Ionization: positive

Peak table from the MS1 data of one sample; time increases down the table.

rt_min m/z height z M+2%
13.82 571.446 3.1e1 - -
13.83 834.584 5.7e1 - -
13.83 396.339 4.6e1 - -
13.83 408.345 4.4e1 - -
13.83 498.386 4.1e1 - -
13.83 513.418 3.2e1 - -
13.84 115.965 4.4e1 - -
13.85 102.507 3.6e1 - -
13.85 394.343 3.2e1 - -
13.86 484.376 6.1e1 - -
13.86 462.397 3.1e1 - -
13.87 142.993 3.2e1 - -
13.87 434.364 3.2e1 - -
13.88 156.991 3.3e1 - -
13.88 542.407 3.1e1 - -
13.89 556.417 4.2e1 - -
13.89 436.383 4.2e1 - -
13.89 410.349 6.5e1 - -
13.89 468.374 4.4e1 - -
13.89 141.957 3.5e1 - -
13.89 448.383 3.3e1 - -
13.89 527.425 3.2e1 - -
13.90 746.536 1.1e2 - -
13.90 143.962 7.2e1 - -
13.90 436.377 4.8e1 - -
13.90 408.351 4.5e1 - -
13.90 284.912 3.5e1 - -
13.90 165.986 3.3e1 - -
13.91 465.386 3.7e1 - -
13.91 394.334 3.5e1 - -
13.92 512.404 4.9e1 - -
13.93 790.559 9.8e1 1 -
13.93 452.389 6.3e1 - -
13.93 498.390 4.0e1 - -
13.94 141.983 6.3e1 - -
13.94 454.368 5.7e1 - -
13.94 572.435 5.1e1 - -
13.94 478.418 3.1e1 - -
13.95 335.268 3.8e1 - -
13.95 422.365 3.8e1 - -
13.96 410.342 6.3e1 - -
13.96 542.419 3.2e1 - -
13.97 540.424 3.6e1 - -
13.98 542.411 3.6e1 - -
13.98 142.993 3.1e1 - -
13.99 791.568 4.0e1 - -
13.99 144.982 3.5e1 - -
14.00 747.540 4.2e1 - -
14.00 284.906 3.8e1 - -
14.00 586.442 3.3e1 - -
14.00 702.511 1.2e2 1 19
14.01 496.405 5.0e1 - -
14.01 571.454 4.8e1 - -
14.01 527.419 3.4e1 - -
14.02 427.380 3.5e1 - -
14.03 658.490 1.3e2 - -
14.03 408.353 5.2e1 - -
14.04 584.456 4.0e1 - -
14.04 483.396 3.2e1 - -
14.05 424.367 7.4e1 - -
14.05 527.411 4.2e1 - -
14.05 142.988 3.3e1 - -
14.06 498.384 4.5e1 - -
14.07 482.390 9.0e1 - -
14.08 659.496 5.1e1 - -
14.09 243.884 4.1e1 - -
14.09 628.471 4.0e1 - -
14.09 421.346 3.1e1 - -
14.10 616.458 4.1e1 - -
14.11 496.413 5.5e1 - -
14.11 499.380 3.1e1 - -
14.11 526.415 1.1e2 - -
14.11 454.360 5.8e1 - -
14.12 482.395 9.7e1 - -
14.12 115.965 4.3e1 - -
14.12 241.878 3.3e1 - -
14.12 490.427 3.2e1 - -
14.13 512.395 4.7e1 - -
14.13 540.429 3.6e1 - -
14.14 436.385 5.0e1 - -
14.14 556.431 3.8e1 - -
14.15 528.400 6.9e1 1 -
14.16 658.487 1.1e2 1 21
14.16 436.379 5.4e1 - -
14.16 542.415 4.3e1 - -
14.16 834.582 3.8e1 1 -
14.16 443.333 3.6e1 - -
14.16 492.437 3.1e1 - -
14.16 678.233 3.1e1 - -
14.16 570.440 1.3e2 1 -
14.16 452.394 9.8e1 - -
14.16 186.978 7.2e1 - -
14.16 615.468 5.5e1 1 -
14.16 453.404 3.4e1 - -
14.16 600.438 3.1e1 - -
14.17 143.960 7.8e1 - -
14.17 141.984 6.7e1 - -
14.17 584.465 4.2e1 - -
14.17 377.320 3.5e1 - -
14.18 451.397 3.2e1 - -
14.19 366.311 4.2e1 1 -
14.20 512.400 4.9e1 - -
14.20 422.362 4.4e1 - -
14.20 791.567 3.1e1 - -
14.21 438.379 1.0e2 - -
14.21 356.382 5.5e1 - -
14.21 412.373 3.6e1 - -
14.21 474.395 3.5e1 - -
14.21 379.300 3.1e1 - -
14.21 716.519 3.1e1 - -
14.22 453.399 4.2e1 - -
14.22 526.415 1.2e2 - -
14.22 616.459 4.6e1 - -
14.23 408.355 6.2e1 - -
14.23 485.370 3.4e1 - -
14.23 165.987 3.3e1 - -
14.24 661.202 9.0e1 1 -
14.24 572.435 5.4e1 - -
14.25 482.389 9.9e1 - -
14.25 149.021 3.2e1 - -
14.26 496.404 6.9e1 - -
14.26 550.515 3.7e1 - -
14.27 450.390 6.4e1 - -
14.27 538.511 4.1e1 - -
14.27 452.403 1.1e2 - -
14.27 243.886 5.5e1 - -
14.27 527.421 5.2e1 - -
14.28 703.514 4.9e1 1 -
14.28 423.335 4.7e1 - -
14.29 182.962 1.1e2 - -
14.29 141.981 7.9e1 - -
14.29 440.413 5.6e1 - -
14.29 443.321 4.1e1 - -
14.29 562.514 3.3e1 - -
14.30 438.381 1.2e2 - -
14.30 478.425 5.6e1 - -
14.30 467.432 3.5e1 - -
14.31 454.431 5.0e1 - -
14.32 564.527 3.8e1 - -
14.32 488.404 3.7e1 - -
14.32 422.359 3.6e1 - -
14.32 508.459 3.2e1 - -
14.33 143.960 7.8e1 - -
14.33 478.420 6.0e1 - -
14.33 421.337 4.2e1 - -
14.33 536.493 4.1e1 - -
14.33 149.022 3.4e1 - -
14.33 145.956 3.9e1 - -
14.33 529.415 3.9e1 - -
14.34 464.413 6.9e1 - -
14.34 113.015 5.4e1 - -
14.35 394.336 4.5e1 - -
14.35 522.481 3.5e1 - -
14.35 401.278 3.3e1 - -
14.36 366.314 5.3e1 - -
14.36 490.421 5.0e1 - -
14.36 540.423 4.9e1 - -
14.36 453.404 4.5e1 - -
14.36 492.438 4.2e1 - -
14.36 100.013 3.9e1 - -
14.36 548.502 3.7e1 - -
14.37 410.351 7.7e1 - -
14.37 440.348 6.5e1 - -
14.37 448.378 4.1e1 - -
14.37 580.555 3.7e1 - -
14.37 379.293 3.4e1 - -
14.38 141.956 3.9e1 - -
14.38 556.438 4.7e1 - -
14.38 451.390 3.5e1 - -
14.41 512.397 5.7e1 - -
14.41 113.016 5.5e1 - -
14.41 562.512 4.1e1 - -
14.41 422.366 3.9e1 - -
14.41 560.490 3.4e1 - -
14.42 284.908 4.4e1 - -
14.42 487.345 3.5e1 - -
14.43 424.367 7.9e1 - -
14.43 572.432 6.2e1 - -
14.43 453.402 6.0e1 - -
14.43 550.516 4.3e1 - -
14.43 479.420 4.2e1 - -
14.43 412.379 3.6e1 - -
14.44 790.551 4.3e1 - -
14.44 524.493 4.1e1 - -
14.44 142.990 3.5e1 - -
14.45 716.521 4.1e1 - -
14.45 474.391 3.1e1 - -
14.46 498.393 6.0e1 - -
14.46 615.476 4.1e1 - -
14.46 530.436 3.5e1 - -
14.46 434.367 3.1e1 - -
14.47 478.429 8.9e1 - -
14.47 113.014 6.0e1 - -
14.47 586.474 4.7e1 - -
14.47 502.418 3.8e1 - -
14.49 476.406 6.9e1 - -
14.49 512.404 5.6e1 - -
14.49 542.419 5.3e1 - -
14.49 377.312 3.6e1 - -
14.49 503.408 3.3e1 - -
